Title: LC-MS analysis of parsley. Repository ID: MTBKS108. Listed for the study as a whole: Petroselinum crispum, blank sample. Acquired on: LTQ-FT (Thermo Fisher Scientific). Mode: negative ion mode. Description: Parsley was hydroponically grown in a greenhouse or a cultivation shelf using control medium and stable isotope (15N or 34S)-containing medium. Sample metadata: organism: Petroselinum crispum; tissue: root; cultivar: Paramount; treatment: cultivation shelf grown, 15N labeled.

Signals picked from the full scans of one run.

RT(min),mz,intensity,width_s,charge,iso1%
62.72,655.2811,1.8e4,17,1,29
62.81,613.2758,2.9e4,15,1,27
62.93,799.2587,4.7e4,15,1,35
63.06,629.2659,2.7e4,15,1,26
63.06,599.2556,1.4e4,18,1,30
63.19,784.2823,4.7e4,17,-,-
63.31,405.2177,3.4e4,20,1,20
63.35,611.2554,2.3e4,15,1,33
63.35,801.2617,1.2e4,20,1,38
63.44,743.2557,6.0e4,18,1,33
63.44,527.2087,1.2e4,40,1,32
63.61,809.4326,2.1e4,18,1,41
63.61,819.2850,1.3e4,40,1,47
63.69,609.2448,1.4e4,23,1,34
63.69,725.2502,1.3e4,18,-,-
63.74,566.2324,1.6e4,18,-,-
63.74,629.2657,1.3e4,18,1,38
64.17,657.1970,1.7e4,28,1,35
64.25,625.2708,5.4e4,18,1,31
64.30,577.2186,4.4e4,23,1,29
64.42,784.2827,2.7e4,18,-,-
64.55,727.2610,6.7e4,17,1,32
64.64,1085.3661,1.2e4,17,1,62
64.75,1085.5309,4.8e4,17,1,49
64.79,991.4661,3.4e4,14,1,56
64.79,1018.4849,2.6e4,17,1,64
64.87,181.0712,1.7e4,73,-,-
65.34,639.2503,1.3e4,21,1,34
65.43,727.2608,2.7e4,16,1,30
65.52,565.2136,4.9e4,15,1,27
65.65,577.2186,3.3e4,31,1,31
65.69,567.2292,3.4e4,28,1,29
65.69,441.1949,1.6e4,21,1,22
65.69,485.1850,1.3e4,18,1,29
65.86,451.2231,2.5e4,18,1,26
65.90,837.3651,1.3e4,16,1,31
65.99,629.2660,1.3e4,18,1,29
66.03,671.2764,2.1e4,15,1,37
66.12,925.4798,3.2e4,15,1,51
66.16,752.3107,5.2e4,15,-,-
66.16,309.0437,1.5e4,28,1,15
66.24,181.0719,1.3e4,83,1,9
66.29,551.1923,1.2e4,23,1,28
66.46,597.2398,1.7e4,36,-,-
66.46,639.2501,1.4e4,16,1,33
66.67,567.2292,5.4e4,49,1,29
66.72,779.4212,1.9e4,18,1,44
66.72,477.3116,1.8e4,16,1,33
66.94,537.2188,1.8e4,18,1,28
67.11,609.2447,1.2e4,21,1,30
67.20,597.2398,2.6e4,23,1,33
67.24,280.9829,2.5e4,36,1,8
67.24,181.0715,1.4e4,205,-,-
67.32,344.9788,1.5e4,33,-,-
67.49,633.2765,1.5e4,15,1,38
67.62,1105.4080,3.9e4,30,1,67
67.66,1017.3111,5.9e4,18,1,59
67.66,1016.3138,1.5e4,18,-,-
67.66,564.2168,1.4e4,18,-,-
67.71,521.2240,4.9e4,18,1,24
67.79,623.2682,4.8e4,15,1,28
67.83,407.2333,2.1e4,20,1,21
67.92,609.2083,1.1e4,20,1,28
67.96,683.2396,2.4e4,15,1,36
67.96,593.2132,1.2e4,23,1,34
68.17,971.4857,3.7e4,17,1,53
68.25,688.2024,6.4e4,18,1,29
68.25,181.0715,1.4e4,43,-,-
68.30,661.1840,3.2e4,18,1,39
68.30,1039.3247,1.7e4,15,1,63
68.58,565.2137,1.4e4,20,1,26
68.67,705.2731,2.6e4,20,1,34
68.67,403.2021,2.1e4,18,1,25
69.02,579.2340,5.9e4,21,1,28
69.19,895.4689,3.4e4,16,1,45
69.23,622.2584,1.6e4,18,-,-
69.28,625.2075,1.3e4,21,1,48
69.32,181.0718,1.3e4,61,-,-
69.32,487.2128,1.2e4,18,1,25
69.49,483.2496,1.1e4,23,1,28
69.66,181.0712,1.5e4,18,1,9
69.75,655.2813,1.4e4,18,1,28
69.83,633.2766,2.9e4,20,1,36
69.87,727.2615,2.0e4,18,1,30
69.87,1271.5957,1.5e4,12,1,81
69.87,638.2914,1.3e4,18,1,19
70.00,923.3140,4.5e4,17,1,57
70.04,1187.5370,3.7e4,12,1,58
70.07,651.1599,1.5e4,34,-,-
70.11,291.0568,1.6e4,9,-,-
70.11,614.1794,1.4e4,16,-,-
70.15,551.2214,4.5e4,19,-,-
70.15,690.9502,1.3e4,19,-,-
70.19,1103.4097,4.6e4,14,1,49
70.19,843.1053,3.5e4,20,-,-
70.19,551.2160,3.4e4,23,1,27
70.19,1120.6265,2.5e4,20,-,-
70.19,1127.6528,2.0e4,20,-,-
70.19,1122.3748,1.7e4,20,-,-
70.19,847.0766,1.7e4,20,-,-
70.19,1125.8881,1.6e4,19,-,-
70.19,479.8529,1.4e4,20,-,-
70.23,562.9559,3.3e4,20,-,-
70.23,750.2113,3.3e4,20,-,-
70.23,964.8373,3.2e4,20,-,-
70.23,1379.1090,3.2e4,12,2,232
70.23,962.2562,3.0e4,20,-,-
70.23,549.2414,2.8e4,20,1,24
70.23,110.2487,2.5e4,20,-,-
70.23,748.6497,2.5e4,20,-,-
70.23,614.1555,2.4e4,18,-,-
70.23,561.1992,2.4e4,20,-,-
70.23,967.4327,2.3e4,20,-,-
70.23,1124.1291,2.3e4,20,-,-
70.23,560.3250,2.3e4,20,-,-
70.23,677.0278,2.2e4,20,-,-
70.23,275.0801,2.2e4,19,-,-
70.23,481.1367,2.0e4,20,-,-
70.23,690.9231,2.0e4,12,-,-
70.23,1348.9422,1.8e4,14,-,-
70.23,1105.4335,1.7e4,16,-,-
70.23,846.0801,1.5e4,20,-,-
70.23,483.7249,1.4e4,20,-,-
70.23,1381.8090,1.4e4,12,-,-
70.23,1343.9016,1.4e4,16,-,-
70.23,1354.0200,1.4e4,16,-,-
70.23,789.6247,1.3e4,18,-,-
70.23,845.0863,1.3e4,19,-,-
70.23,560.7618,1.2e4,19,-,-
70.23,562.5158,1.2e4,20,-,-
70.23,751.7794,1.2e4,20,-,-
70.23,450.5077,1.1e4,19,-,-
70.27,519.2149,3.6e4,20,1,33
70.27,517.7202,3.3e4,20,-,-
70.27,614.7448,3.0e4,20,-,-
70.27,562.0762,3.0e4,20,-,-
70.27,612.6507,3.0e4,20,-,-
70.27,516.9760,2.8e4,20,-,-
70.27,308.0707,2.7e4,23,1,16
70.27,747.0947,2.5e4,20,-,-
70.27,291.0571,2.4e4,14,-,-
70.27,959.6888,2.1e4,20,-,-
70.27,563.8384,2.0e4,20,-,-
70.27,181.0713,1.9e4,40,-,-
70.27,673.2262,1.9e4,20,-,-
70.27,610.5707,1.8e4,20,-,-
70.27,518.4666,1.8e4,20,-,-
70.27,675.7557,1.7e4,20,-,-
70.27,518.8404,1.7e4,19,-,-
70.27,613.6959,1.5e4,20,-,-
70.27,483.0752,1.5e4,20,-,-
70.27,674.4886,1.4e4,19,-,-
70.27,482.1040,1.4e4,20,-,-
70.27,615.7973,1.3e4,20,-,-
70.27,480.4938,1.2e4,19,-,-
70.27,671.9685,1.2e4,19,-,-
70.27,220.7026,1.2e4,10,-,-
70.27,516.2342,1.2e4,19,-,-
70.27,561.6374,1.1e4,16,-,-
70.27,519.5899,1.1e4,20,2,70
70.31,1125.4620,2.2e4,25,-,-
70.31,1114.4472,1.9e4,14,-,-
70.31,552.2231,1.8e4,16,-,-
70.31,839.1711,1.7e4,20,-,-
70.31,345.4661,1.1e4,19,-,-
70.35,1157.3976,3.4e4,27,1,65
70.38,565.2146,3.2e4,18,1,26
70.38,1156.3906,1.8e4,29,-,-
70.38,1141.4312,1.5e4,27,1,67
70.38,573.2174,1.2e4,18,-,-
70.49,1201.5525,1.5e4,16,1,70
70.61,648.3107,1.2e4,17,1,11
70.74,565.2502,1.1e4,15,1,31
70.78,405.2178,2.2e4,21,1,21
70.86,641.2025,3.5e4,21,1,33
71.21,501.1554,1.8e4,18,1,28
71.21,547.1610,1.5e4,18,1,38
71.21,181.0714,1.4e4,120,-,-
71.25,923.3127,6.3e4,18,1,50
71.29,223.0871,1.2e4,10,-,-
71.33,597.2400,4.2e4,33,1,26
71.37,909.3344,5.5e4,28,1,54
71.45,223.0873,4.2e4,20,1,14
71.45,778.4559,2.4e4,15,-,-
71.45,388.2259,1.4e4,20,-,-
71.50,571.3022,2.0e4,20,1,28
71.50,345.2332,1.3e4,18,1,18
71.54,883.4464,1.7e4,13,1,51
71.58,493.2162,6.4e4,15,1,22
71.58,1169.5855,1.2e4,13,1,44
71.62,675.3597,5.1e4,18,1,35
71.62,805.3989,1.3e4,15,1,44
71.62,711.3364,1.1e4,20,1,39
71.62,738.3548,1.1e4,15,1,30
71.84,579.2342,1.8e4,21,1,32
72.01,181.0712,1.3e4,15,1,7
72.18,181.0713,1.4e4,83,1,7
72.22,389.2098,2.2e4,18,1,22
72.31,721.3643,3.3e4,18,1,33
72.65,407.2333,3.7e4,18,1,25
72.78,531.2808,6.9e4,15,1,26
72.86,953.3232,1.3e4,17,1,54
72.94,251.0685,3.8e4,10,1,17
72.98,721.3643,3.6e4,19,1,38
72.98,844.1157,2.0e4,34,-,-
73.02,1124.1286,1.4e4,31,-,-
73.02,1127.6519,1.2e4,31,-,-
73.02,1122.3751,1.2e4,29,-,-
73.02,614.1634,1.2e4,16,-,-
73.06,750.2112,1.9e4,29,-,-
73.06,1120.6275,1.5e4,31,-,-
73.06,748.6501,1.4e4,34,-,-
73.06,518.4666,1.2e4,34,-,-
73.10,843.1053,2.6e4,29,-,-
73.10,519.2148,2.5e4,31,1,30
73.10,964.8364,2.4e4,31,-,-
73.10,517.7206,2.4e4,29,-,-
73.10,962.2561,2.2e4,31,-,-
73.10,562.9557,2.2e4,31,-,-
73.10,609.2763,2.1e4,20,1,49
73.10,614.7444,2.1e4,31,-,-
73.10,687.2077,2.0e4,17,1,32
73.10,967.4305,2.0e4,31,-,-
73.10,516.9767,2.0e4,31,-,-
73.10,297.0767,2.0e4,24,1,21
73.10,612.6508,1.9e4,31,-,-
73.10,561.1995,1.7e4,31,-,-
73.10,959.6895,1.7e4,31,-,-
73.10,677.0269,1.6e4,29,-,-
73.10,747.0954,1.5e4,31,-,-
73.10,560.3255,1.5e4,31,-,-
73.10,481.1368,1.3e4,31,-,-
73.10,610.5715,1.3e4,31,-,-
73.10,563.8378,1.3e4,31,-,-
73.10,847.0756,1.1e4,29,-,-
73.14,854.1453,4.5e4,19,1,56
73.14,641.2025,3.0e4,17,-,-
73.17,287.0480,1.8e4,34,-,-
73.17,673.2265,1.4e4,29,-,-
73.17,675.7553,1.2e4,31,-,-
73.19,562.0761,2.0e4,34,-,-
73.19,614.1428,1.6e4,24,-,-
73.19,690.9070,1.3e4,26,-,-
73.19,839.1723,1.1e4,29,-,-
73.23,251.0686,5.0e4,12,-,-
73.23,253.0781,1.9e4,19,-,-
73.23,614.1558,1.2e4,22,-,-
73.26,655.2802,1.4e4,13,1,32
73.26,845.1194,1.2e4,29,-,-
73.26,1281.4558,1.1e4,19,1,89
73.30,359.2122,2.0e4,18,1,26
73.30,628.0146,1.1e4,41,1,46
73.30,402.2050,1.1e4,18,1,34
73.54,399.1082,1.8e4,20,1,23
73.58,181.0719,1.2e4,30,-,-
73.71,647.2916,1.5e4,20,1,35
73.75,251.0713,5.0e4,36,-,-
73.79,181.0712,1.4e4,26,-,-
74.09,955.3181,1.7e4,15,1,64
74.35,363.1763,3.1e4,21,1,21
74.53,697.2280,5.1e4,18,1,34
74.53,1000.3028,1.1e4,16,1,54
74.57,685.3644,1.6e4,21,1,37
74.57,621.2399,1.1e4,15,1,42
74.70,181.0713,1.4e4,71,-,-
74.78,905.3028,3.5e4,37,-,-
74.83,359.2123,6.2e4,20,1,19
74.99,330.9797,5.1e4,32,-,-
74.99,175.0244,1.2e4,15,1,11
75.03,433.1867,6.5e4,24,1,24
75.03,394.9757,3.1e4,34,1,8
75.03,595.2524,2.4e4,27,1,27
75.07,867.3806,2.2e4,17,1,50
75.07,906.3064,1.9e4,37,-,-
75.19,763.4263,5.9e4,17,1,43
75.19,699.3229,4.0e4,21,1,34
75.23,809.4327,1.3e4,21,1,44
75.35,891.3231,1.5e4,27,1,62
75.43,827.1641,1.6e4,17,1,52
75.43,1455.4894,1.3e4,12,1,94
75.47,955.3186,1.8e4,15,1,47
75.47,251.0714,1.2e4,125,-,-
75.51,437.2441,1.4e4,17,1,25
75.60,181.0716,1.4e4,104,-,-
75.75,625.2083,1.3e4,17,1,37
75.79,807.4155,6.7e4,17,1,41
75.79,713.3526,5.9e4,19,1,34
75.79,740.3712,3.8e4,19,1,20
75.79,1355.7639,1.9e4,14,1,75
75.79,777.3002,1.8e4,19,1,29
75.79,843.1053,1.6e4,67,-,-
75.79,1120.6321,1.2e4,38,-,-
75.83,791.3690,2.1e4,21,1,34
75.83,964.8349,1.7e4,58,-,-
75.83,517.7220,1.7e4,63,-,-
75.83,519.2143,1.7e4,65,1,24
75.83,962.2576,1.6e4,53,-,-
75.83,144.6790,1.5e4,19,-,-
75.83,562.0762,1.4e4,65,-,-
75.83,967.4258,1.4e4,48,-,-
75.83,614.7424,1.3e4,65,-,-
75.83,959.6940,1.2e4,48,-,-
75.83,561.2005,1.2e4,45,-,-
75.83,747.0982,1.2e4,48,-,-
75.87,397.1352,2.2e4,19,1,15
75.87,891.3250,1.7e4,17,1,61
75.87,181.0718,1.4e4,56,-,-
75.95,853.4089,3.0e4,14,1,37
76.10,497.1808,6.1e4,28,1,21
76.10,175.0243,5.9e4,9,1,7
76.10,920.2927,3.3e4,15,1,52
76.14,373.1658,1.2e4,24,1,29
76.14,930.3769,1.1e4,20,1,43
76.17,175.0247,5.6e4,17,1,7
76.21,175.0249,4.8e4,24,-,-
76.21,1371.5083,2.8e4,12,1,90
76.28,1147.4579,4.3e4,15,1,61
76.31,759.2658,4.3e4,18,1,43
76.39,701.3391,1.4e4,19,1,45
76.52,955.3184,2.0e4,15,1,63
76.56,763.4265,1.6e4,18,1,40
76.65,813.2550,1.7e4,16,1,45
76.82,563.3117,2.0e4,24,1,27
76.95,407.2333,5.1e4,24,1,22
77.13,181.0713,1.4e4,94,1,8
77.21,667.2452,1.5e4,18,1,38
77.34,677.3750,2.3e4,18,1,30
77.43,644.9594,1.5e4,94,-,-
77.48,937.3072,2.9e4,16,1,56
78.04,419.2335,3.7e4,25,1,20
78.08,661.1842,2.3e4,20,1,41
78.08,688.2028,1.7e4,20,1,32
78.12,1251.4269,5.0e4,15,1,80
78.12,487.1398,3.2e4,20,1,28
78.12,755.2471,1.6e4,20,1,48
78.20,469.1634,4.1e4,21,1,22
78.20,496.1825,4.0e4,21,1,24
78.20,985.4287,2.8e4,17,1,65
78.24,433.1868,2.5e4,19,1,25
78.24,359.2123,2.0e4,21,1,24
78.24,479.1923,1.8e4,19,1,24
78.24,563.3121,1.7e4,29,1,28
78.32,395.1889,1.3e4,24,1,22
78.36,1103.4914,2.4e4,17,1,64
78.36,422.2080,1.7e4,29,1,25
78.39,837.4951,5.8e4,14,1,48
78.39,911.4703,2.9e4,16,1,52
78.44,279.2329,2.0e4,10,1,17
78.48,659.3541,1.7e4,23,1,29
78.52,476.2782,2.7e4,21,1,20
78.64,1249.4109,3.5e4,16,1,83
78.67,953.3020,1.6e4,37,-,-
78.71,881.4846,5.9e4,16,1,48
78.78,807.4115,6.7e4,14,1,43
78.78,311.2227,3.9e4,19,1,19
78.78,402.2051,2.0e4,17,1,23
78.82,419.1972,1.4e4,24,1,21
78.91,1057.5865,3.9e4,15,1,63
78.95,439.2595,1.2e4,20,-,-
78.99,653.3750,6.5e4,20,1,32
78.99,783.4146,1.2e4,18,1,39
79.03,689.3512,1.5e4,18,1,37
79.38,775.2387,1.5e4,22,1,46
79.47,1058.4420,4.9e4,19,-,-
79.52,181.0714,1.4e4,219,-,-
79.74,563.2392,1.2e4,18,1,28
79.78,725.2232,4.3e4,18,1,42
79.78,580.2295,2.0e4,21,1,30
79.87,1249.4100,4.4e4,26,1,79
79.91,955.5576,3.9e4,18,1,51
79.91,476.2782,1.2e4,20,1,29
79.99,953.3027,1.7e4,20,1,58
79.99,825.3906,1.6e4,20,1,48
79.99,181.0714,1.5e4,73,-,-
80.38,677.3901,1.2e4,19,1,39
80.42,631.3849,1.5e4,19,1,40
80.51,549.2837,1.8e4,19,1,25
80.51,513.3068,1.4e4,21,1,28
80.56,825.3909,1.6e4,27,1,46
80.65,1001.4192,3.5e4,19,1,50
80.73,181.0717,1.3e4,71,1,7
80.78,1249.4097,4.9e4,21,1,81
80.87,653.3748,1.3e4,21,1,30
81.35,679.3906,2.2e4,24,1,33
81.44,181.0712,1.3e4,37,-,-
81.53,855.4017,2.9e4,19,1,49
81.53,689.2785,1.7e4,27,1,29
81.57,375.2071,1.1e4,24,1,16
81.71,559.3122,2.2e4,19,1,29
81.75,181.0717,1.4e4,83,-,-
82.12,181.0715,1.2e4,55,-,-
82.16,825.3910,1.3e4,21,1,35
82.41,181.0716,1.4e4,35,-,-
82.53,359.1993,1.4e4,17,1,22
82.57,649.3438,1.3e4,20,1,40
82.57,181.0718,1.3e4,25,-,-
82.83,419.2336,3.2e4,21,1,24
82.87,380.9765,5.9e4,39,1,8
82.87,505.3068,5.5e4,32,1,28
82.87,623.1920,1.5e4,19,1,37
